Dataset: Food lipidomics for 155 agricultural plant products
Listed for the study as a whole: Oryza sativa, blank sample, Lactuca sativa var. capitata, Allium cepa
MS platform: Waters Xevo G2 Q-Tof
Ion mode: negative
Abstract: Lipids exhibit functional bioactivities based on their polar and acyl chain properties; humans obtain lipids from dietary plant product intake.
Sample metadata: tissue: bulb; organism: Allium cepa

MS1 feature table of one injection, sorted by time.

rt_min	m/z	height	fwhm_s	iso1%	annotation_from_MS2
3.34	219.8447	1.2e3	8	-
3.35	158.9751	1.3e3	15	-
3.36	839.4974	7.5e2	2	-
3.38	621.4396	2.6e4	4	37
3.38	611.4085	6.6e3	5	32
3.41	180.8394	1.1e3	16	-
3.45	221.8397	7.4e2	4	-
3.47	739.5119	7.9e2	2	-
3.47	142.8810	7.2e2	2	-
3.47	671.4645	8.3e2	4	-
3.47	693.4536	8.0e2	3	-
3.48	197.8105	8.5e2	2	-
3.49	255.8156	8.5e2	2	-
3.49	876.5121	7.4e2	3	-
3.50	762.5415	1.3e3	3	46
3.50	109.0406	9.3e2	3	-
3.50	752.5094	1.8e3	2	28
3.50	738.5082	1.1e3	4	-
3.51	981.5838	3.6e3	3	52
3.51	716.5325	1.4e3	2	-
3.51	1033.5382	8.5e2	3	-
3.51	144.8811	7.4e2	1	-
3.51	815.5081	1.2e3	3	60
3.52	195.8123	6.9e2	4	-
3.52	982.5802	1.8e3	2	-
3.52	971.5468	9.1e2	1	56
3.52	832.5104	2.9e3	3	27
3.52	670.4546	7.2e2	9	-
3.53	100.9338	1.6e3	9	-
3.53	833.5006	7.1e2	2	-
3.53	197.8070	6.9e2	9	-
3.54	831.5020	5.1e3	3	-
3.54	841.5206	2.4e3	3	52
3.55	841.5128	3.5e3	4	36
3.56	857.5219	3.2e3	3	57
3.57	671.4617	7.7e2	8	40
3.58	819.5038	1.0e3	3	-
3.59	669.4560	1.7e3	8	-
3.60	197.8108	9.7e2	5	-
3.60	219.8442	9.0e2	8	-
3.60	734.4931	7.0e2	2	-
3.62	846.5168	1.3e3	2	-
3.62	754.5286	7.3e2	3	-
3.63	744.5102	2.1e3	3	42
3.63	743.4899	2.0e3	4	-
3.63	764.5599	1.3e3	2	-
3.63	714.5163	1.2e3	3	-
3.63	845.5263	2.4e3	4	59
3.64	718.5478	1.0e3	3	-
3.65	740.5241	3.2e3	6	62
3.65	745.4782	7.5e2	4	-
3.66	776.5551	1.4e4	4	42	C41H78NO12-
3.66	730.5500	9.5e3	4	46	C40H77NO10 [M-H]-
3.66	766.5245	5.8e3	4	52
3.66	890.5306	4.5e3	4	56
3.66	793.5430	4.0e3	4	51
3.66	828.5150	2.5e3	5	55
3.66	769.5202	1.7e3	6	-
3.66	908.4060	7.0e2	6	-
3.69	983.5941	3.8e3	3	54
3.69	1565.0641	1.5e3	4	-
3.69	1566.0880	1.5e3	3	-
3.69	818.5275	8.2e2	6	-
3.69	1567.0697	8.0e2	4	-
3.71	833.5194	4.3e4	4	45	PI 34:2, C43H79O13P [M-H]-
3.71	931.4853	2.1e3	5	-
3.71	934.4417	7.1e2	4	-
3.72	933.4547	1.6e3	3	-
3.72	728.5345	1.3e3	4	-
3.72	764.5209	1.1e3	5	-
3.73	843.5336	2.5e3	4	48
3.73	774.5365	1.3e3	4	-
3.73	766.5057	1.1e3	2	35
3.73	888.5137	7.7e2	3	-
3.74	791.5223	7.8e2	4	59
3.75	1548.0572	1.1e3	4	-
3.77	758.5428	1.5e4	3	43	C41H76NO11-
3.77	712.5382	8.0e3	3	53
3.77	748.5159	5.1e3	4	40
3.77	819.5280	4.9e3	6	48
3.77	775.5321	4.4e3	4	44
3.77	872.5240	3.1e3	5	83
3.77	810.5069	2.5e3	4	72
3.77	859.5339	2.2e3	5	-
3.77	158.9756	1.2e3	14	-
3.78	778.5681	5.7e3	4	44
3.78	732.5648	4.7e3	5	42
3.78	768.5376	2.3e3	6	-
3.78	830.5378	2.0e3	5	-
3.78	1459.0440	1.5e3	4	-
3.78	797.5599	1.5e3	4	-
3.78	892.5473	1.3e3	3	47
3.80	795.5493	2.2e3	4	-
3.81	745.5032	1.8e4	5	43	PG 34:2, C40H75O10P [M-H]-
3.81	736.4933	2.0e3	5	-
3.81	830.5213	9.7e2	5	56
3.82	843.4704	1.2e3	2	47
3.83	824.5452	1.8e3	8	57
3.83	717.5247	1.8e3	4	33
3.83	845.4296	8.7e2	4	41
3.83	814.5006	7.7e2	4	-
3.85	847.5392	2.1e3	5	56
3.85	959.5925	2.0e3	6	52
3.86	716.5258	4.2e3	6	-
3.86	959.5967	1.3e3	6	77
3.86	848.5244	1.3e3	2	-
3.86	828.5233	1.2e3	4	54
3.86	709.4804	4.7e3	5	53
3.86	776.5515	3.7e3	3	-
3.86	730.5479	3.1e3	3	26
3.86	819.5332	2.6e3	4	73
3.86	766.5239	2.4e3	4	40
3.86	180.8400	1.2e3	18	-
3.86	890.5329	1.1e3	3	-
3.86	771.5248	7.8e2	5	-
3.86	742.5401	4.4e3	7	47
3.88	985.6095	7.8e3	4	59
3.88	760.5576	7.4e3	5	46	C41H78NO11-
3.88	777.5560	4.3e3	4	38
3.88	750.5280	3.9e3	5	37
3.88	714.5529	2.8e3	5	46
3.88	874.5376	1.8e3	5	72
3.88	812.5241	1.7e3	7	57
3.88	1037.5707	1.0e3	4	28
3.90	752.5365	1.5e3	6	36
3.90	1551.0878	7.7e2	4	143
3.91	835.5341	2.6e4	5	39	PI 34:1, C43H81O13P [M-H]-
3.91	933.5073	1.6e3	6	41
3.92	933.4988	1.2e3	4	55
3.95	721.5052	1.3e3	4	-
3.95	669.4438	8.9e2	17	-
3.96	838.5496	9.2e2	7	-
3.97	821.5448	7.3e3	5	46
3.97	712.4956	2.9e3	5	39
3.97	383.3556	2.2e3	5	-
3.97	800.5456	1.4e3	6	-
3.97	861.5519	1.4e3	6	43
3.97	759.5124	7.9e2	6	-
4.01	738.5102	2.3e4	6	46	PE 36:4, C41H74NO8P [M-H]-
4.01	826.5627	1.3e4	8	63
4.01	685.4782	3.7e3	6	43
4.01	748.5196	3.3e3	4	27
4.01	700.4891	8.4e2	7	-
4.01	1520.0728	6.9e2	7	111
4.03	747.5200	4.2e3	6	-	PG 34:1, C40H77O10P [M-H]-
4.05	961.6144	1.2e4	5	55
4.05	762.5733	2.3e3	5	-
4.05	779.5640	1.3e3	4	37
4.05	754.5468	9.5e2	9	-
4.07	951.5851	2.0e3	4	30
4.07	753.5476	7.4e2	6	-
4.09	711.5003	2.3e3	6	-
4.10	726.5128	2.3e3	4	-
4.10	978.6032	1.3e3	7	-
4.10	816.5507	7.6e2	10	-
4.11	1039.5853	8.0e2	4	84
4.12	987.6281	8.0e3	4	63
4.12	979.5920	1.2e3	4	67
4.12	1004.6176	1.1e3	4	61
4.13	977.6038	2.2e3	3	-
4.13	669.4528	1.1e3	10	-
4.14	878.5177	7.1e2	4	-
4.19	714.5099	4.1e4	6	42	PE 34:2, C39H74NO8P [M-H]-
4.19	823.5617	5.6e3	5	37
4.19	1472.0765	1.0e3	6	-
4.19	1493.0628	7.8e2	5	-
4.20	802.5624	1.5e4	8	52
4.20	1430.0182	1.4e3	6	98
4.20	813.5232	1.3e3	4	-
4.22	1499.0970	8.8e2	7	-
4.24	687.4942	1.5e3	9	49
4.26	740.5249	2.1e4	6	53	PE 36:3, C41H76NO8P [M-H]-
4.26	828.5776	1.8e4	8	50
4.28	702.5087	6.9e2	5	-
4.29	963.6305	6.7e3	5	61
4.29	1524.1010	7.8e2	7	81
4.29	768.5559	7.5e2	10	-
4.31	953.5999	2.4e3	3	54
4.31	180.8404	1.4e3	8	-
4.31	845.5690	1.1e3	6	38
4.31	917.6266	7.3e2	5	90
4.33	178.8415	2.9e3	8	-
4.33	818.5557	1.5e3	6	-
4.33	980.6168	1.2e3	7	-
4.33	880.5386	9.1e2	9	49
4.34	176.8428	1.7e3	10	-
4.36	981.6179	1.1e3	7	39
4.37	979.6164	1.3e3	5	-
4.37	714.5067	7.8e2	4	-
4.38	989.6457	5.3e3	4	53
4.38	792.5411	7.0e2	8	46
4.38	728.5293	1.5e3	4	-
4.39	816.5666	1.5e3	4	-
4.39	1006.6385	8.5e2	5	71
4.39	158.9744	8.2e2	7	-
4.40	669.4527	1.7e3	4	-
4.40	816.5764	1.3e3	8	-
4.40	729.5286	6.9e2	3	37
4.41	197.8067	8.4e2	2	-
4.41	411.3854	9.0e2	4	-
4.45	826.5694	9.1e2	4	-
4.45	825.5768	8.0e2	7	-
4.45	951.5251	7.5e2	6	-
4.46	716.5249	2.3e4	6	52	PE 34:1, C39H76NO8P [M-H]-
4.46	1476.1058	1.2e3	4	69
4.49	804.5786	1.4e4	10	50
4.54	742.5392	5.2e3	5	46
4.54	821.5660	1.1e3	8	-
4.56	794.5452	8.3e2	9	-
4.57	830.5920	8.4e3	10	50	PC 36:2, C44H84NO8P [M+HCOO]-
4.59	882.5515	8.0e2	10	-
4.60	820.5630	8.7e2	11	-
4.63	768.5551	2.1e3	5	39
4.64	670.4544	7.8e2	3	-
4.65	828.5818	8.4e2	3	-
4.66	581.5246	3.6e3	3	40
4.66	367.3577	8.1e2	3	-
4.66	695.4903	8.9e2	2	-
4.66	109.0402	8.9e2	9	-
4.66	197.8044	7.8e2	1	-
4.66	769.5532	7.4e2	6	-
4.66	571.5001	1.1e3	3	55
4.67	598.5190	1.3e3	3	52
4.67	197.8098	8.4e2	3	-
4.69	195.8104	7.6e2	4	-
4.69	693.4474	7.8e2	7	-
4.73	774.6000	9.4e2	4	-
4.77	176.8439	1.6e3	7	-
4.78	221.8408	8.8e2	2	-
4.78	199.8047	7.9e2	3	-
4.79	860.6438	1.9e3	4	65
4.80	852.6084	1.1e3	2	-
4.81	861.6555	9.0e2	2	-
4.81	669.4508	1.5e3	20	-
4.81	850.6133	1.3e3	4	-
4.82	671.4655	1.2e3	9	-
4.82	814.6386	7.0e2	4	-
4.84	219.8455	9.5e2	2	-
4.84	197.8068	1.1e3	5	-
4.88	758.6059	8.6e2	3	-
4.89	100.9342	1.5e3	30	-
4.91	109.0394	1.2e3	4	-
4.91	670.4517	9.6e2	4	-
4.94	770.5648	1.6e3	4	-
4.94	669.4422	1.4e3	2	-
4.95	671.4701	8.4e2	3	-
4.96	176.8431	1.3e3	2	-
4.99	691.4345	7.0e2	3	-
4.99	669.4483	1.9e3	17	-
5.00	180.8383	7.6e2	2	-
5.02	693.4493	7.7e2	2	-
5.03	109.0418	8.2e2	6	-
5.04	864.6244	8.0e2	2	-
5.05	874.6540	8.6e2	4	43
5.05	760.6206	1.3e3	6	59
5.10	670.4524	8.4e2	9	-
5.11	691.4385	7.4e2	4	-
5.11	842.5978	8.3e2	3	-
5.12	610.5581	1.3e3	2	-
5.12	158.9755	1.5e3	10	-
5.12	195.8117	9.4e2	10	-
5.12	197.8085	9.2e2	8	-
5.13	609.5583	3.6e3	4	44
5.13	599.5229	8.7e2	3	-
5.13	626.5482	8.7e2	5	-
5.13	671.4672	7.6e2	3	-
5.14	599.5320	9.5e2	3	32
5.15	109.0403	1.3e3	7	-
5.17	176.8438	1.4e3	27	-
5.21	219.8475	7.8e2	4	-
5.21	843.5958	8.5e2	6	-
5.22	671.4644	1.1e3	4	-
5.23	938.5304	9.0e2	3	70
5.23	669.4545	1.2e3	3	-
5.24	671.4735	7.4e2	3	-
5.25	937.5312	1.1e3	3	-
5.25	878.6487	2.8e3	5	55
5.26	941.6426	1.4e3	2	32
5.26	1002.6592	1.4e3	4	66
5.26	906.6787	1.0e3	2	-
5.26	843.6713	8.8e2	2	37
5.27	880.6484	1.5e3	4	55
5.27	888.6782	4.7e3	4	50
5.27	940.6357	1.5e3	5	-
5.27	842.6736	1.6e3	4	-
5.27	905.6695	1.4e3	5	82
5.28	843.5890	8.6e2	2	-
5.28	670.4527	7.3e2	2	-
5.28	693.4473	7.3e2	7	-
5.28	784.5900	6.8e2	2	-
5.32	842.5896	1.9e3	8	53
5.33	691.4365	7.7e2	7	-
5.33	669.4462	1.7e3	3	-
5.33	670.4576	7.3e2	3	-
5.34	671.4681	8.8e2	3	-
5.35	219.8464	7.9e2	4	-
5.36	671.4598	9.4e2	3	-
5.36	693.4470	6.9e2	27	-
5.38	828.6469	1.4e3	6	-
5.38	158.9756	1.4e3	5	-
5.40	109.0406	9.1e2	15	-
5.40	691.4421	7.2e2	3	-
5.41	180.8418	1.1e3	5	-
5.41	671.4741	6.8e2	2	-
5.42	669.4537	1.6e3	11	-
5.42	829.6581	7.4e2	5	-
5.42	197.8081	8.8e2	10	-
5.43	860.6362	7.9e2	5	60
5.43	856.6011	7.7e2	6	-
5.44	158.9760	1.2e3	2	-
5.44	691.4322	7.6e2	4	-
5.45	669.4428	1.5e3	2	-
5.46	195.8121	8.4e2	4	-
5.46	219.8486	6.8e2	5	-
5.48	1000.7402	1.0e3	5	-
5.49	842.5920	1.2e3	4	61
5.49	180.8405	1.2e3	15	-
5.51	669.4505	1.6e3	8	-
5.52	799.6051	2.0e3	6	-
5.52	856.6137	8.4e2	2	44
5.55	798.6018	3.6e3	5	-
5.55	844.6055	1.5e3	3	41
5.56	691.4351	8.9e2	8	-
5.58	845.5979	7.0e2	2	-
5.60	176.8448	1.5e3	3	-
5.60	674.5965	6.9e2	2	-
5.60	637.5890	1.2e3	4	54
5.61	684.6198	8.9e2	3	30
5.62	856.6219	9.5e2	6	-
5.62	845.6164	8.6e2	1	-
5.63	176.8439	1.4e3	12	-
5.63	842.5934	8.2e2	4	-
5.63	871.6276	7.5e2	3	-
5.63	844.6026	1.1e3	3	-
5.63	882.6636	7.1e2	2	-
5.64	855.6375	8.3e2	5	-
5.64	881.6405	9.5e2	3	-
5.65	845.6094	7.4e2	8	-
5.66	881.6543	8.4e2	3	-
5.68	870.6186	1.2e3	5	-
5.69	976.7432	1.5e3	3	80
5.70	871.6270	8.4e2	2	-
5.70	197.8084	7.9e2	9	-
5.73	671.4571	8.0e2	3	-
5.74	1002.7508	4.7e3	6	-
5.74	906.6814	9.7e2	5	68
5.75	916.7089	1.4e3	4	54
5.75	691.4398	7.2e2	2	46
5.76	1003.7541	3.2e3	5	-
5.77	870.6314	2.0e3	7	-
5.77	812.6142	1.7e3	5	-
5.77	1004.7491	9.8e2	4	-
5.80	109.0412	1.1e3	9	-
5.80	813.6142	9.2e2	7	-
5.80	1075.7344	7.7e2	2	-
5.80	557.4565	5.2e3	4	37
5.81	869.6423	9.5e2	4	-
5.82	1007.7271	8.1e2	2	-
5.82	871.6211	6.9e2	2	-
5.82	669.4488	1.8e3	22	-
5.83	176.8449	1.6e3	6	-
5.83	842.5864	8.7e2	1	-
5.85	800.6160	1.4e3	6	60
5.85	856.6732	7.5e2	5	75
5.86	671.4658	8.6e2	13	57
5.87	100.9337	1.7e3	3	-
5.87	858.6164	7.5e2	2	-
5.88	158.9759	1.2e3	21	-
5.89	870.6209	9.2e2	9	-
5.89	527.4460	2.2e3	5	-
5.90	728.6305	7.4e2	3	-
5.90	176.8442	1.5e3	6	-
5.90	180.8407	1.2e3	11	-
5.91	700.6077	7.9e2	4	53
5.92	900.6644	9.8e2	2	54
5.92	710.6279	1.9e3	4	48
5.93	874.6325	1.2e3	7	-
5.93	693.4395	7.3e2	6	-
5.93	871.6167	7.2e2	2	-
5.93	874.6436	9.6e2	6	-
5.94	601.4866	8.6e2	5	-
5.95	883.6629	8.1e3	6	70
5.96	978.7490	5.1e3	6	60
5.98	873.6322	2.0e3	7	-
5.98	875.6388	8.2e2	6	-
6.00	845.6359	7.0e2	4	-
6.01	693.4517	7.3e2	3	-
6.02	826.6277	3.1e3	8	55
6.02	1102.7304	7.0e2	6	102
6.03	1004.7649	8.4e3	7	73
6.03	671.4586	7.1e2	5	-
6.06	560.4753	2.7e3	7	31
6.06	966.7560	7.6e2	5	-
6.08	559.4717	6.4e3	5	46
6.08	669.4513	1.3e3	8	-
6.09	704.6148	7.7e2	1	-
6.11	712.6431	3.2e3	5	53
6.11	702.6126	1.3e3	3	-
6.11	729.6344	1.1e3	4	-
6.12	713.6428	1.6e3	3	28
